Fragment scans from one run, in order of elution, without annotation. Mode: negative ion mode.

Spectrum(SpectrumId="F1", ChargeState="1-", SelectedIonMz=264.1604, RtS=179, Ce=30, ms2=[(178.0524, 1), (264.1606, 100)])

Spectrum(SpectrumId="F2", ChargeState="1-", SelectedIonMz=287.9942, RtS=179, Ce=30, ms2=[(59.0138, 100), (185.9619, 8), (203.9734, 8), (227.9735, 16)])

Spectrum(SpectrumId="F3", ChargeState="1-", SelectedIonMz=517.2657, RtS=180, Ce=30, ms2=[(59.0140, 83), (86.0465, 67), (113.0615, 100), (215.0903, 84), (371.2740, 61), (462.6789, 66), (467.5211, 59), (485.2848, 74), (502.2393, 65)])

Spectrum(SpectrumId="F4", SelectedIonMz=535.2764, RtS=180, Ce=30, ms2=[(59.0137, 100), (67.2193, 61), (75.1025, 63), (122.1813, 69), (232.5562, 75), (281.2488, 85)])

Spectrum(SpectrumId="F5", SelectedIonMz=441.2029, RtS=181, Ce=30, ms2=[(59.0138, 7), (296.3033, 3), (396.3024, 5), (441.2042, 100)])

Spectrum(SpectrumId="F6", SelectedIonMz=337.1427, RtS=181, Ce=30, ms2=[(80.2849, 95), (99.3398, 87), (114.3380, 100), (153.8838, 95)])

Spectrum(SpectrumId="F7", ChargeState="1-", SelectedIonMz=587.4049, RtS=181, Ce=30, ms2=[(138.0619, 5), (161.8462, 4), (218.8538, 4), (288.2924, 100), (291.1066, 5), (513.3694, 19)])

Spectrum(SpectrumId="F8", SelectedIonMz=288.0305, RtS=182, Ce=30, ms2=[(59.0139, 100), (203.9734, 12), (227.9735, 14)])

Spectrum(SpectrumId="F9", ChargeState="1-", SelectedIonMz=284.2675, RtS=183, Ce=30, ms2=[(83.0507, 9), (98.9083, 9), (100.9530, 10), (106.9979, 10), (284.2673, 100)])

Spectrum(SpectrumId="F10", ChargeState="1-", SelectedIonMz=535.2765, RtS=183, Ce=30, ms2=[(61.9885, 7), (71.9867, 5), (152.9959, 7), (281.2489, 100)])

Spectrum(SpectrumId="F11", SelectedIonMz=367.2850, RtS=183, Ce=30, ms2=[(157.8315, 20), (201.0616, 22), (219.8481, 23), (254.2003, 26), (367.2818, 100)])

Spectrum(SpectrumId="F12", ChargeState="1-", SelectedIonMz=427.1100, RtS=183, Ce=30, ms2=[(59.0138, 100), (367.0894, 86)])

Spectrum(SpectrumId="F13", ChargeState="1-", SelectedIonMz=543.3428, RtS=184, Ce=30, ms2=[(59.0140, 7), (93.9720, 6), (288.2926, 100), (288.3302, 8), (511.3166, 10), (543.3464, 25)])

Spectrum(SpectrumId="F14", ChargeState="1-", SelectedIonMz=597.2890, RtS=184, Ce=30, ms2=[(91.7102, 86), (171.0437, 93), (233.1069, 100), (421.2534, 87)])

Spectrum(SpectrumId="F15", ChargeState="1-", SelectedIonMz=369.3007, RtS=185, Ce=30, ms2=[(72.8779, 14), (79.0007, 12), (87.0084, 23), (95.0344, 14), (210.7900, 14), (369.3053, 100)])

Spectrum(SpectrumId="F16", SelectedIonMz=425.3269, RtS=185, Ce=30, ms2=[(87.9098, 24), (99.0763, 25), (150.9891, 60), (272.2098, 31), (293.9549, 23), (365.1633, 40), (425.3279, 100)])

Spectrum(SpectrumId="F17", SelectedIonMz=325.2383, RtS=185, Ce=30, ms2=[(291.9339, 50), (325.2365, 100)])

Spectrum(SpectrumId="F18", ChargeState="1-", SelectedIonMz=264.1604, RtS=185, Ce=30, ms2=[(59.0137, 1), (179.0585, 1), (264.1605, 100)])

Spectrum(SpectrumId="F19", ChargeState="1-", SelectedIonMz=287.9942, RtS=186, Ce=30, ms2=[(59.0138, 100), (203.9738, 9), (221.8992, 5), (227.9729, 12)])

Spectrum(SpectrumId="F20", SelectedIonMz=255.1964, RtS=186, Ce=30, ms2=[(211.1344, 10), (255.1968, 100)])

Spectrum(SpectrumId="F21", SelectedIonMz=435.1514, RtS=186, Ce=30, ms2=[(54.9187, 4), (59.0139, 79), (113.0611, 4), (365.2532, 5), (435.1521, 100)])

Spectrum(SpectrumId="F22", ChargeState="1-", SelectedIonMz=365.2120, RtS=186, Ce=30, ms2=[(150.9885, 33), (209.7971, 7), (307.1748, 6), (365.2128, 100)])

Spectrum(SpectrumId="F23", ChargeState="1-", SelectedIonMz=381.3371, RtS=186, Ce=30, ms2=[(60.1012, 11), (82.6377, 10), (91.4953, 14), (215.2822, 11), (217.0018, 17), (338.2834, 10), (381.3405, 100)])

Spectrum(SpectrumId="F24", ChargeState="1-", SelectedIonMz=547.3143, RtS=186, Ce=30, ms2=[(59.0137, 28), (61.9883, 23), (95.9160, 17), (255.2329, 100), (547.3156, 23)])

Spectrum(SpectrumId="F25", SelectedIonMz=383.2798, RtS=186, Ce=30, ms2=[(58.1891, 80), (97.7228, 84), (101.1962, 91), (101.2098, 100), (121.6573, 89), (172.8166, 85), (182.3234, 87), (216.7284, 88), (257.3851, 86)])

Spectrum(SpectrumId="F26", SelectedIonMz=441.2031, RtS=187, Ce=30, ms2=[(50.0338, 5), (59.0141, 10), (214.8782, 4), (230.8109, 4), (397.3051, 6), (441.2039, 100)])

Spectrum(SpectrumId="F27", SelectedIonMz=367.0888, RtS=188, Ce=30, ms2=[(125.0908, 14), (146.8673, 17), (147.8527, 14), (154.1573, 13), (367.0895, 100)])

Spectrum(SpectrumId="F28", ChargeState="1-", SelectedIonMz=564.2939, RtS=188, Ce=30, ms2=[(61.9883, 57), (271.1235, 26), (281.2500, 100), (307.0107, 33)])

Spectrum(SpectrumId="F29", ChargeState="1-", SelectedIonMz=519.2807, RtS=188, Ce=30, ms2=[(59.0138, 100), (81.8364, 52), (87.0087, 57), (92.4091, 47), (145.0504, 50), (145.6860, 52), (182.4138, 54), (194.3941, 49)])

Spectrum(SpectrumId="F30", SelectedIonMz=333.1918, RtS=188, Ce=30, ms2=[(59.0139, 100), (87.0088, 40), (113.0611, 52), (317.3361, 25), (333.1960, 50)])

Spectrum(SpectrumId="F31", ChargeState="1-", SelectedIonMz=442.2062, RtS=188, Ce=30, ms2=[(103.0936, 21), (149.1403, 22), (164.1351, 20), (236.9158, 20), (381.3377, 21), (442.2064, 100)])

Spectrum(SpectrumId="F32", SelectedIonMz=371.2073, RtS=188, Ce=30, ms2=[(59.0137, 100), (87.0082, 39), (105.9731, 32), (142.1731, 37), (272.1318, 32)])

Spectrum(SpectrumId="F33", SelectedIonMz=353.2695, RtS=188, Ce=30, ms2=[(52.8705, 98), (143.8134, 100), (206.3388, 98)])

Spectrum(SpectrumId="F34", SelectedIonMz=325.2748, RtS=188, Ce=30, ms2=[(101.3824, 100)])

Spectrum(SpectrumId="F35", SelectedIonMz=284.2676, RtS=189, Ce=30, ms2=[(71.9145, 9), (114.1017, 7), (145.8823, 8), (284.2676, 100)])

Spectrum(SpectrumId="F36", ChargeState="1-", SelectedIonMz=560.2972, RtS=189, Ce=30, ms2=[(60.9593, 5), (62.0148, 5), (88.0387, 6), (92.8760, 6), (281.2486, 100), (282.2537, 7), (478.2978, 18)])

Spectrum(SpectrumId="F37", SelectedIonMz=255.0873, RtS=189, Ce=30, ms2=[(87.0084, 100)])

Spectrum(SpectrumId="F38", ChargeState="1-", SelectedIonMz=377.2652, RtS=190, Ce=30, ms2=[(59.0139, 13), (61.9882, 100), (62.9404, 6), (87.0093, 8), (115.9210, 7), (359.1523, 58)])

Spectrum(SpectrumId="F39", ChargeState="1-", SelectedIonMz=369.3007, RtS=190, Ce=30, ms2=[(59.0140, 23), (97.0370, 14), (101.0845, 14), (103.0079, 14), (106.8888, 13), (275.2874, 14), (333.2555, 15), (369.3034, 100)])

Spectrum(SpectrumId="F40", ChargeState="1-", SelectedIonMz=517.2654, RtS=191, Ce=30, ms2=[(59.0140, 71), (97.0658, 100), (109.0012, 58), (246.8166, 55)])

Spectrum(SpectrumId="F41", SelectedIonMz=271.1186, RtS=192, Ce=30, ms2=[(59.0140, 88), (87.0088, 44), (90.9319, 32), (131.0602, 29), (227.1304, 29), (232.8742, 35), (255.1530, 29), (271.1209, 100)])

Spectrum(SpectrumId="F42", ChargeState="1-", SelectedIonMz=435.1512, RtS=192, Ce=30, ms2=[(59.0138, 52), (113.0610, 3), (129.9322, 3), (419.1183, 6), (435.1515, 100)])

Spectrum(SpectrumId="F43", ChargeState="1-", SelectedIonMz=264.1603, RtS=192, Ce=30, ms2=[(51.1374, 6), (138.3522, 5), (156.5960, 5), (228.1735, 6), (264.1609, 100)])

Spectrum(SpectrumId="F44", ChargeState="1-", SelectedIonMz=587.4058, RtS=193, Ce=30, ms2=[(224.0694, 11), (288.2925, 100), (289.2958, 5), (513.3693, 51), (514.3729, 4)])

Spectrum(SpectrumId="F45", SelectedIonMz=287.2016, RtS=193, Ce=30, ms2=[(59.0138, 100), (203.9736, 17), (227.9744, 18), (231.2617, 8)])

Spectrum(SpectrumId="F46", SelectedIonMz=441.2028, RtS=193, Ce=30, ms2=[(59.0139, 10), (303.1800, 3), (441.2040, 100)])

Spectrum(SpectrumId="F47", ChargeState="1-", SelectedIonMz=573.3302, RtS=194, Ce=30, ms2=[(61.9886, 7), (78.9592, 8), (87.0090, 6), (89.9708, 8), (114.0567, 9), (281.2485, 100), (288.2925, 48), (363.2513, 8), (394.3804, 8), (513.3696, 30), (520.4944, 7), (573.3297, 13)])

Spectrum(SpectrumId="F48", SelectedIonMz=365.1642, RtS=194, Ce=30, ms2=[(91.1255, 17), (95.8621, 19), (104.5484, 16), (106.4275, 19), (150.9887, 100), (176.3894, 17)])

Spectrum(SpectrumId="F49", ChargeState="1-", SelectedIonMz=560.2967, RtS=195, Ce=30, ms2=[(214.0492, 5), (281.2486, 100), (282.2513, 4), (478.2943, 16)])

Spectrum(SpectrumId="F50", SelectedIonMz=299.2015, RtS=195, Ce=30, ms2=[(59.0139, 7), (87.0089, 6), (217.0036, 5), (299.2021, 100)])

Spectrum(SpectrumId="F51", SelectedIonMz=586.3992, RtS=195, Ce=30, ms2=[(224.0693, 11), (287.2865, 26), (288.2926, 100), (512.3635, 13), (513.3693, 53)])

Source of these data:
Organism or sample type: Caenorhabditis elegans
MS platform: Thermo Orbitrap ID-X Tribrid
Medium: NGM plates with OP50, 51 mM NaCl
Method: negative mode lipidomics, C18
Genotype: osm-8(dr170) mutant
Time: day 1 adult
Material: whole worms (day 1 adults)
Sample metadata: sample source: C.Elegans tissue
Data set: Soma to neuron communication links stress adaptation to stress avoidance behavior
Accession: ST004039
